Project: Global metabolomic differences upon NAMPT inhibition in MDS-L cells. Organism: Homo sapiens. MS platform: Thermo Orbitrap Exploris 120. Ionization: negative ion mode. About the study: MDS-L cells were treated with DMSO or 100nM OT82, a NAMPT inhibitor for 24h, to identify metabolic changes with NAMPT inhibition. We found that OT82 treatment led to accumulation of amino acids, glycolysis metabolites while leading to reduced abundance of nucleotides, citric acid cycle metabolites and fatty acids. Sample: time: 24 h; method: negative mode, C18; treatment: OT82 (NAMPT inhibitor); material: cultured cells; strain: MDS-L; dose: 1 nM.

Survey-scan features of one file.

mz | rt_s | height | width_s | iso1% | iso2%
180.957 | 151 | 4.4e4 | 4 | - | -
145.027 | 151 | 3.9e4 | 15 | - | -
543.482 | 152 | 2.0e5 | 4 | - | -
301.217 | 152 | 1.7e5 | 2 | - | -
403.138 | 152 | 4.0e4 | 2 | - | -
315.109 | 152 | 3.8e4 | 6 | - | -
687.579 | 152 | 3.8e4 | 8 | - | -
66.018 | 152 | 3.6e4 | 2 | - | -
343.177 | 152 | 3.0e4 | 5 | - | -
301.129 | 152 | 6.2e4 | 18 | - | -
589.336 | 152 | 1.7e5 | 23 | - | -
542.301 | 152 | 5.3e4 | 4 | - | -
507.191 | 152 | 4.5e4 | 10 | - | -
472.267 | 152 | 3.0e4 | 3 | - | -
497.093 | 152 | 3.1e5 | 2 | 33 | 59
240.059 | 152 | 2.5e5 | 1 | - | -
165.041 | 152 | 2.2e5 | 2 | - | -
225.025 | 152 | 6.8e4 | 2 | - | -
647.306 | 152 | 4.1e4 | 2 | - | -
329.124 | 152 | 3.5e4 | 6 | - | -
257.067 | 152 | 2.9e4 | 2 | - | -
408.269 | 153 | 1.3e5 | 4 | - | -
189.040 | 153 | 1.1e5 | 9 | - | -
199.061 | 153 | 8.6e4 | 4 | - | -
224.028 | 153 | 7.6e4 | 2 | - | -
716.523 | 153 | 6.5e4 | 2 | - | -
495.318 | 153 | 5.4e4 | 4 | - | -
470.287 | 153 | 5.3e4 | 3 | - | -
313.078 | 153 | 4.8e4 | 5 | - | -
711.479 | 153 | 4.6e4 | 4 | - | -
199.134 | 153 | 3.9e4 | 4 | - | -
780.519 | 153 | 3.9e4 | 6 | - | -
313.238 | 153 | 3.7e4 | 3 | - | -
528.255 | 153 | 3.7e4 | 2 | - | -
100.926 | 153 | 3.3e4 | 3 | - | -
128.933 | 153 | 6.1e4 | 7 | - | -
557.497 | 153 | 4.8e4 | 2 | - | -
536.406 | 153 | 4.2e4 | 5 | - | -
113.061 | 153 | 4.0e4 | 9 | - | -
779.570 | 153 | 3.9e4 | 8 | - | -
446.170 | 153 | 3.9e4 | 3 | - | -
171.030 | 153 | 3.8e4 | 4 | - | -
249.153 | 153 | 3.5e4 | 3 | - | -
266.151 | 153 | 2.5e5 | 56 | - | -
459.351 | 153 | 6.9e4 | 4 | - | -
517.394 | 153 | 6.7e4 | 8 | - | -
227.015 | 153 | 6.3e4 | 6 | - | -
627.539 | 153 | 5.3e4 | 3 | - | -
295.189 | 153 | 5.0e4 | 4 | - | -
393.313 | 153 | 5.0e4 | 3 | - | -
845.637 | 153 | 4.2e4 | 4 | - | -
115.921 | 153 | 3.7e4 | 4 | - | -
404.328 | 153 | 3.0e4 | 3 | - | -
611.329 | 154 | 1.4e5 | 3 | - | -
544.485 | 154 | 9.9e4 | 1 | - | -
214.189 | 154 | 7.2e4 | 2 | - | -
201.113 | 154 | 6.5e4 | 9 | - | -
137.987 | 154 | 5.2e4 | 3 | - | -
240.077 | 154 | 4.9e4 | 10 | - | -
409.262 | 154 | 4.8e4 | 3 | - | -
417.211 | 154 | 3.7e4 | 3 | - | -
671.297 | 154 | 3.7e4 | 5 | - | -
445.336 | 154 | 3.7e4 | 5 | - | -
285.098 | 154 | 3.4e4 | 5 | - | -
160.911 | 154 | 3.1e4 | 3 | - | -
157.872 | 154 | 6.1e4 | 8 | - | -
249.985 | 154 | 4.9e4 | 3 | - | -
87.045 | 154 | 3.0e4 | 3 | - | -
275.114 | 154 | 3.0e4 | 3 | - | -
339.291 | 154 | 1.5e5 | 2 | - | -
157.051 | 154 | 1.2e5 | 20 | - | -
187.098 | 154 | 1.1e5 | 10 | - | -
97.066 | 154 | 9.2e4 | 7 | - | -
114.020 | 154 | 5.2e4 | 19 | - | -
501.398 | 154 | 5.1e4 | 8 | - | -
680.478 | 154 | 4.2e4 | 5 | - | -
750.545 | 154 | 4.2e4 | 2 | - | -
182.989 | 154 | 3.5e4 | 1 | - | -
165.019 | 154 | 2.5e5 | 49 | - | -
472.257 | 154 | 5.3e4 | 12 | - | -
183.066 | 154 | 4.0e4 | 3 | - | -
134.047 | 154 | 3.2e4 | 2 | - | -
325.079 | 155 | 1.1e5 | 1 | - | -
385.100 | 155 | 6.9e4 | 1 | - | -
595.371 | 155 | 3.3e4 | 4 | - | -
99.009 | 155 | 3.0e4 | 2 | - | -
612.385 | 155 | 6.5e4 | 9 | - | -
329.161 | 155 | 4.0e4 | 5 | - | -
271.082 | 155 | 3.8e4 | 2 | - | -
538.379 | 155 | 3.2e4 | 4 | - | -
479.356 | 155 | 3.0e4 | 1 | - | -
399.251 | 155 | 2.9e4 | 2 | - | -
299.259 | 155 | 7.5e4 | 1 | - | -
212.979 | 155 | 4.9e4 | 7 | - | -
169.087 | 155 | 4.8e4 | 4 | - | -
699.478 | 155 | 3.1e4 | 3 | - | -
533.352 | 155 | 3.6e5 | 42 | - | -
277.217 | 155 | 8.0e4 | 1 | - | -
569.282 | 155 | 3.7e4 | 3 | - | -
409.270 | 155 | 2.9e4 | 2 | - | -
614.358 | 156 | 2.5e5 | 44 | 42 | -
678.297 | 156 | 1.2e5 | 2 | 59 | -
251.202 | 156 | 8.4e4 | 2 | - | -
146.908 | 156 | 3.2e4 | 4 | - | -
181.018 | 156 | 3.0e4 | 4 | - | -
657.529 | 156 | 1.1e5 | 1 | 58 | -
249.078 | 156 | 3.8e4 | 3 | - | -
71.014 | 156 | 3.8e4 | 5 | - | -
269.249 | 156 | 3.6e4 | 2 | - | -
512.362 | 156 | 2.0e5 | 87 | - | -
819.595 | 156 | 5.7e4 | 9 | - | -
569.497 | 156 | 5.4e4 | 4 | - | -
501.398 | 156 | 4.6e4 | 13 | - | -
678.552 | 156 | 4.5e4 | 9 | - | -
139.007 | 156 | 3.4e4 | 4 | - | -
320.190 | 156 | 3.3e4 | 3 | - | -
711.981 | 156 | 3.2e4 | 7 | - | -
96.009 | 157 | 3.8e4 | 3 | - | -
68.002 | 157 | 3.0e4 | 8 | - | -
128.942 | 157 | 4.5e4 | 11 | - | -
395.293 | 157 | 4.3e4 | 3 | - | -
249.153 | 157 | 4.0e4 | 6 | - | -
731.437 | 157 | 3.6e4 | 4 | - | -
409.262 | 157 | 3.6e4 | 4 | - | -
94.981 | 157 | 1.6e5 | 69 | - | -
131.035 | 157 | 1.1e5 | 2 | - | -
399.975 | 157 | 3.6e4 | 3 | - | -
95.025 | 157 | 3.5e4 | 6 | - | -
535.348 | 157 | 3.3e4 | 3 | - | -
103.957 | 157 | 3.3e4 | 3 | - | -
315.181 | 157 | 3.2e4 | 3 | - | -
145.039 | 157 | 3.0e4 | 5 | - | -
285.244 | 157 | 2.1e5 | 3 | - | -
239.202 | 157 | 1.5e5 | 3 | - | -
158.975 | 157 | 5.8e4 | 11 | - | -
136.991 | 157 | 4.2e4 | 14 | - | -
137.987 | 157 | 4.2e4 | 6 | - | -
527.200 | 157 | 4.2e4 | 2 | - | -
113.024 | 157 | 4.1e4 | 5 | - | -
229.145 | 157 | 3.8e4 | 4 | - | -
213.113 | 157 | 3.6e4 | 2 | - | -
246.106 | 157 | 3.2e4 | 1 | - | -
185.118 | 158 | 6.9e4 | 2 | - | -
185.044 | 158 | 4.5e4 | 4 | - | -
888.569 | 158 | 4.3e4 | 1 | - | -
155.035 | 158 | 4.1e4 | 8 | - | -
793.579 | 158 | 3.2e4 | 4 | - | -
301.166 | 158 | 2.9e4 | 4 | - | -
69.009 | 158 | 5.1e4 | 7 | - | -
315.145 | 158 | 4.8e4 | 5 | - | -
876.507 | 158 | 3.8e4 | 2 | - | -
323.090 | 158 | 3.7e4 | 4 | - | -
790.560 | 158 | 3.5e4 | 2 | - | -
299.259 | 158 | 9.0e4 | 1 | - | -
408.268 | 158 | 8.4e4 | 7 | - | -
479.356 | 158 | 4.9e4 | 3 | - | -
313.129 | 158 | 3.7e4 | 4 | - | -
515.282 | 158 | 3.7e4 | 2 | - | -
445.248 | 158 | 3.5e4 | 2 | - | -
241.217 | 158 | 1.7e5 | 3 | 16 | -
227.074 | 158 | 4.4e4 | 4 | - | -
171.030 | 158 | 3.9e4 | 6 | - | -
804.576 | 158 | 3.2e4 | 2 | - | -
289.129 | 159 | 6.8e4 | 2 | - | -
79.030 | 159 | 5.7e4 | 7 | - | -
345.155 | 159 | 5.2e4 | 7 | - | -
261.098 | 159 | 5.0e4 | 10 | - | -
117.020 | 159 | 4.6e4 | 11 | - | -
84.009 | 159 | 3.5e4 | 3 | - | -
671.297 | 159 | 3.1e4 | 3 | - | -
248.973 | 159 | 5.1e4 | 20 | - | -
217.108 | 159 | 4.9e4 | 19 | - | -
285.098 | 159 | 4.2e4 | 23 | - | -
116.964 | 159 | 4.2e4 | 5 | - | -
329.161 | 159 | 3.9e4 | 2 | - | -
162.866 | 159 | 3.6e4 | 6 | - | -
595.370 | 159 | 3.3e4 | 2 | - | -
124.002 | 159 | 9.8e4 | 2 | - | -
281.249 | 159 | 6.5e4 | 5 | - | -
327.254 | 159 | 6.2e4 | 5 | - | -
207.012 | 159 | 4.4e4 | 7 | - | -
243.160 | 159 | 3.9e4 | 20 | - | -
257.067 | 159 | 3.7e4 | 7 | - | -
138.020 | 159 | 3.5e4 | 6 | - | -
137.024 | 159 | 3.3e4 | 3 | - | -
83.025 | 160 | 2.0e5 | 1 | - | -
99.045 | 160 | 5.3e4 | 18 | - | -
203.074 | 160 | 2.9e4 | 3 | - | -
130.931 | 160 | 5.2e4 | 4 | - | -
527.201 | 160 | 4.0e4 | 4 | - | -
451.325 | 160 | 3.2e4 | 2 | - | -
116.911 | 160 | 3.0e4 | 4 | - | -
94.925 | 160 | 5.1e4 | 4 | - | -
585.361 | 160 | 4.5e4 | 3 | - | -
121.944 | 160 | 3.8e4 | 9 | - | -
160.911 | 160 | 3.1e4 | 6 | - | -
711.479 | 160 | 5.4e4 | 5 | - | -
433.335 | 160 | 4.7e4 | 5 | - | -
417.211 | 160 | 4.6e4 | 2 | - | -
536.406 | 160 | 4.3e4 | 4 | - | -
122.976 | 160 | 4.3e4 | 5 | - | -
442.266 | 160 | 3.7e4 | 8 | - | -
538.377 | 160 | 3.4e4 | 2 | - | -
179.035 | 161 | 6.3e4 | 7 | - | -
399.975 | 161 | 4.5e4 | 3 | - | -
275.150 | 161 | 3.5e4 | 5 | - | -
134.047 | 161 | 3.1e4 | 4 | - | -
147.019 | 161 | 5.5e4 | 10 | - | -
199.170 | 161 | 4.6e4 | 8 | - | -
515.281 | 161 | 3.4e4 | 3 | - | -
185.045 | 161 | 4.6e4 | 4 | - | -
189.077 | 161 | 4.0e4 | 3 | - | -
113.024 | 161 | 3.8e4 | 3 | - | -
201.040 | 161 | 3.6e4 | 7 | - | -
266.147 | 161 | 3.2e4 | 4 | - | -
99.926 | 161 | 2.6e5 | 19 | - | -
71.014 | 161 | 4.3e4 | 4 | - | -
671.297 | 161 | 3.3e4 | 3 | - | -
143.021 | 161 | 3.3e4 | 3 | - | -
112.999 | 161 | 3.1e4 | 4 | - | -
633.529 | 162 | 8.3e4 | 1 | 57 | -
171.832 | 162 | 7.3e4 | 3 | - | -
221.801 | 162 | 4.8e4 | 13 | - | -
116.964 | 162 | 4.4e4 | 9 | - | -
249.078 | 162 | 3.6e4 | 2 | - | -
590.268 | 162 | 3.5e4 | 2 | - | -
237.099 | 162 | 3.1e4 | 4 | - | -
309.205 | 162 | 3.3e5 | 2 | - | -
701.594 | 162 | 1.9e5 | 4 | 62 | 19
174.049 | 162 | 7.7e4 | 3 | - | -
367.119 | 162 | 6.1e4 | 2 | - | -
295.189 | 162 | 5.2e4 | 2 | - | -
239.093 | 162 | 4.7e4 | 2 | - | -
455.268 | 162 | 3.8e4 | 2 | - | -
366.221 | 162 | 3.7e4 | 10 | - | -
269.103 | 162 | 3.5e4 | 4 | - | -
255.197 | 162 | 3.5e4 | 2 | - | -
275.114 | 162 | 3.5e4 | 1 | - | -
351.221 | 162 | 3.2e4 | 2 | - | -
327.254 | 162 | 3.2e4 | 2 | - | -
635.474 | 162 | 1.4e5 | 1 | 34 | -
323.190 | 162 | 1.3e5 | 2 | - | -
865.572 | 162 | 5.0e4 | 9 | - | -
212.979 | 162 | 4.3e4 | 9 | - | -
122.024 | 162 | 4.0e4 | 5 | - | -
445.336 | 162 | 3.6e4 | 5 | - | -
285.135 | 162 | 3.5e4 | 4 | - | -
215.129 | 162 | 3.2e4 | 8 | - | -
112.923 | 162 | 3.0e4 | 6 | - | -
161.936 | 162 | 3.0e4 | 6 | - | -
429.108 | 162 | 1.3e5 | 2 | - | -
175.061 | 162 | 6.8e4 | 5 | - | -
185.045 | 162 | 5.5e4 | 2 | - | -
465.085 | 162 | 5.4e4 | 2 | - | -
513.355 | 162 | 3.5e4 | 2 | - | -
185.028 | 162 | 3.3e4 | 2 | - | -
113.061 | 162 | 3.1e4 | 3 | - | -
79.018 | 162 | 3.1e4 | 4 | - | -
181.018 | 162 | 3.0e4 | 4 | - | -
78.959 | 162 | 3.0e4 | 3 | - | -
136.893 | 162 | 3.0e4 | 2 | - | -
430.108 | 163 | 7.3e4 | 1 | - | -
321.211 | 163 | 5.3e4 | 5 | - | -
750.545 | 163 | 3.6e4 | 10 | - | -
117.020 | 163 | 3.2e4 | 8 | - | -
659.544 | 163 | 4.9e4 | 2 | - | -
84.009 | 163 | 3.2e4 | 3 | - | -
246.106 | 163 | 3.8e4 | 6 | - | -
160.911 | 164 | 3.0e4 | 2 | - | -
341.270 | 164 | 8.8e4 | 2 | - | -
307.195 | 164 | 4.3e4 | 3 | - | -
887.563 | 164 | 3.8e4 | 8 | - | -
876.506 | 164 | 3.1e4 | 2 | - | -
229.144 | 164 | 2.9e4 | 3 | - | -
583.513 | 164 | 3.0e5 | 4 | 36 | -
335.221 | 164 | 8.6e4 | 4 | - | -
171.832 | 164 | 4.9e4 | 4 | - | -
75.009 | 164 | 4.6e4 | 18 | - | -
661.490 | 164 | 4.4e4 | 3 | - | -
221.067 | 164 | 4.4e4 | 2 | - | -
249.153 | 164 | 3.7e4 | 2 | - | -
760.513 | 164 | 3.5e4 | 4 | - | -
172.958 | 164 | 3.5e4 | 2 | - | -
155.866 | 164 | 3.3e4 | 4 | - | -
173.118 | 165 | 3.5e4 | 3 | - | -
595.370 | 165 | 3.2e4 | 2 | - | -
143.991 | 165 | 1.9e5 | 41 | - | -
297.243 | 165 | 9.8e4 | 5 | - | -
457.317 | 165 | 6.3e4 | 2 | - | -
257.139 | 165 | 5.8e4 | 24 | - | -
301.217 | 165 | 5.7e4 | 2 | - | -
189.077 | 165 | 5.0e4 | 4 | - | -
227.015 | 165 | 5.0e4 | 4 | - | -
83.050 | 165 | 4.9e4 | 4 | - | -
299.114 | 165 | 4.8e4 | 5 | - | -
275.150 | 165 | 3.1e4 | 3 | - | -
109.016 | 165 | 3.1e4 | 3 | - | -
99.926 | 165 | 2.8e5 | 2 | - | -
727.610 | 165 | 5.7e4 | 2 | - | -
185.045 | 165 | 4.0e4 | 2 | - | -
501.434 | 165 | 3.3e4 | 2 | - | -
134.047 | 165 | 3.3e4 | 4 | - | -
395.293 | 165 | 4.7e4 | 3 | - | -
220.968 | 165 | 4.2e4 | 3 | - | -
96.009 | 165 | 4.1e4 | 3 | - | -
157.872 | 165 | 3.7e4 | 6 | - | -
113.061 | 165 | 3.6e4 | 2 | - | -
275.113 | 165 | 3.2e4 | 2 | - | -
746.513 | 166 | 5.8e4 | 8 | - | -
202.906 | 166 | 4.6e4 | 3 | - | -
397.332 | 166 | 4.2e4 | 4 | - | -
180.957 | 166 | 4.2e4 | 8 | - | -
451.325 | 166 | 4.0e4 | 4 | - | -
183.066 | 166 | 3.9e4 | 4 | - | -
542.301 | 166 | 2.8e4 | 2 | - | -
539.326 | 166 | 7.2e4 | 8 | - | -
360.193 | 166 | 6.5e4 | 2 | - | -
317.124 | 166 | 4.3e4 | 12 | - | -
399.975 | 166 | 3.4e4 | 4 | - | -
289.093 | 166 | 3.1e4 | 3 | - | -
593.373 | 166 | 3.1e5 | 50 | - | -
163.040 | 166 | 8.3e4 | 7 | - | -
229.108 | 166 | 8.2e4 | 4 | - | -
114.020 | 166 | 5.9e4 | 14 | - | -
66.018 | 166 | 5.2e4 | 3 | - | -
103.957 | 166 | 4.1e4 | 3 | - | -
160.911 | 166 | 3.9e4 | 5 | - | -
185.045 | 166 | 3.7e4 | 2 | - | -
227.074 | 166 | 3.0e4 | 4 | - | -
367.270 | 167 | 6.6e4 | 9 | - | -
538.377 | 167 | 5.6e4 | 5 | - | -
129.976 | 167 | 4.7e4 | 14 | - | -
618.485 | 167 | 4.3e4 | 2 | - | -
369.301 | 167 | 4.1e4 | 3 | - | -
169.087 | 167 | 3.6e4 | 8 | - | -
247.082 | 167 | 3.3e4 | 3 | - | -
135.043 | 167 | 3.3e4 | 9 | - | -
392.284 | 167 | 3.1e4 | 5 | - | -
393.312 | 167 | 4.9e4 | 8 | - | -
404.328 | 167 | 3.6e4 | 2 | - | -
237.099 | 167 | 3.5e4 | 3 | - | -
213.077 | 167 | 8.4e4 | 2 | - | -
68.002 | 167 | 4.1e4 | 7 | - | -
535.349 | 167 | 4.0e4 | 4 | - | -
586.532 | 167 | 3.5e4 | 2 | - | -
249.985 | 167 | 3.5e4 | 10 | - | -
211.098 | 167 | 3.0e4 | 3 | - | -
609.528 | 167 | 2.6e5 | 2 | 44 | -
411.348 | 167 | 6.2e4 | 3 | - | -
299.114 | 167 | 4.6e4 | 2 | - | -
779.571 | 167 | 3.9e4 | 12 | - | -
712.485 | 167 | 3.5e4 | 2 | - | -
161.914 | 168 | 4.0e5 | 13 | - | -
91.022 | 168 | 6.3e4 | 2 | - | -
598.130 | 168 | 4.7e4 | 2 | - | -
122.976 | 168 | 4.3e4 | 7 | - | -
315.075 | 168 | 4.1e4 | 2 | - | -
155.866 | 168 | 3.4e4 | 3 | - | -
155.035 | 168 | 3.3e4 | 4 | - | -
433.335 | 168 | 3.2e4 | 3 | - | -
571.111 | 168 | 3.8e5 | 1 | 44 | 54
99.926 | 168 | 3.1e5 | 6 | - | -
240.059 | 168 | 2.1e5 | 1 | - | -
535.403 | 168 | 1.2e5 | 3 | 40 | -
355.264 | 168 | 1.1e5 | 1 | - | -
517.394 | 168 | 8.8e4 | 11 | - | -
361.236 | 168 | 8.3e4 | 2 | - | -
314.078 | 168 | 7.2e4 | 1 | - | -
387.294 | 168 | 6.8e4 | 3 | - | -
223.020 | 168 | 6.7e4 | 9 | - | -
224.028 | 168 | 6.2e4 | 2 | - | -
165.041 | 168 | 5.7e4 | 2 | - | -
343.268 | 168 | 5.3e4 | 11 | - | -
185.045 | 168 | 5.1e4 | 3 | - | -
225.025 | 168 | 5.1e4 | 1 | - | -
417.211 | 168 | 5.1e4 | 7 | - | -
671.298 | 168 | 4.8e4 | 5 | - | -
788.544 | 168 | 4.5e4 | 7 | - | -
261.098 | 168 | 4.4e4 | 2 | - | -
329.161 | 168 | 4.1e4 | 3 | - | -
876.506 | 168 | 3.8e4 | 4 | - | -
146.908 | 168 | 3.7e4 | 2 | - | -
249.153 | 168 | 3.6e4 | 1 | - | -
227.129 | 168 | 3.5e4 | 2 | - | -
375.221 | 168 | 3.0e4 | 1 | - | -
68.014 | 168 | 6.4e4 | 11 | - | -
80.002 | 168 | 4.5e4 | 1 | - | -
886.553 | 168 | 4.3e4 | 1 | - | -
99.009 | 168 | 3.2e4 | 6 | - | -
654.461 | 168 | 2.9e4 | 5 | - | -
221.800 | 168 | 4.4e4 | 2 | - | -
71.014 | 168 | 3.8e4 | 11 | - | -
124.002 | 169 | 8.5e4 | 5 | - | -
272.971 | 169 | 2.9e4 | 2 | - | -
158.911 | 169 | 2.9e4 | 4 | - | -
571.513 | 169 | 3.8e5 | 2 | 38 | 9
323.220 | 169 | 1.1e5 | 2 | - | -
138.860 | 169 | 6.9e4 | 3 | - | -
207.012 | 169 | 5.4e4 | 8 | - | -
715.610 | 169 | 4.9e4 | 2 | - | -
